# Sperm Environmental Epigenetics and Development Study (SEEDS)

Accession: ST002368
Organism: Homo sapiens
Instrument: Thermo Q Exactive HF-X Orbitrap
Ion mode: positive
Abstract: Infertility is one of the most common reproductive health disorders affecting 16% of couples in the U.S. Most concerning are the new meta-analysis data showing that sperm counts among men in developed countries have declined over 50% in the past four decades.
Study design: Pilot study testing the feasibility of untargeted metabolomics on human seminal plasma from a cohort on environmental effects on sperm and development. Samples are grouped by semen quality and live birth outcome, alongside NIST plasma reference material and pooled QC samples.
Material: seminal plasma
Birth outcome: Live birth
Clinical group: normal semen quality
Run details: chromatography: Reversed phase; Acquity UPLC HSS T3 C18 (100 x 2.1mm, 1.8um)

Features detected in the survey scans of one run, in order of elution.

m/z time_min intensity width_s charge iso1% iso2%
461.100 0.87 2.0e6 6 - - -
357.602 0.87 1.8e6 6 - - -
256.082 0.87 1.6e6 8 - - -
104.110 0.87 8.7e5 7 - - -
174.096 0.88 1.1e7 4 - - -
72.081 0.88 9.9e6 4 - - -
394.859 0.88 9.1e6 5 3 38 -
192.123 0.88 2.2e6 3 - - -
350.145 0.88 1.6e6 5 - - -
284.130 0.88 1.1e6 7 - - -
591.785 0.88 9.7e5 9 - - -
310.113 0.90 4.2e6 6 - - -
174.087 0.90 3.6e6 5 - - -
192.033 0.90 3.2e6 5 - - -
299.085 0.90 3.1e6 6 - - -
216.123 0.90 2.6e6 3 - - -
141.102 0.90 2.3e6 4 - - -
195.074 0.90 1.9e6 5 - - -
219.098 0.92 1.7e7 8 - - -
400.518 0.92 1.5e7 4 - - -
235.165 0.92 1.4e7 5 - - -
266.075 0.92 5.4e6 4 - - -
364.135 0.92 5.0e6 7 - - -
444.208 0.92 3.7e6 4 - - -
118.409 0.92 3.6e6 4 - - -
117.765 0.92 3.4e6 4 - - -
162.076 0.92 3.4e6 6 - - -
814.297 0.92 2.7e6 6 1 56 -
100.076 0.92 1.7e6 21 - - -
202.039 0.92 1.3e6 5 - - -
140.068 0.94 2.3e7 7 1 6 -
73.078 0.94 3.1e6 5 - - -
394.169 0.94 1.8e6 5 - - -
218.011 0.94 1.5e6 6 - - -
118.095 0.96 8.4e6 6 - - -
118.167 0.96 3.5e6 6 - - -
481.202 0.96 3.2e6 5 - - -
424.690 0.96 1.8e6 9 - - -
361.172 0.96 1.8e6 7 - - -
95.016 0.96 1.7e6 6 - - -
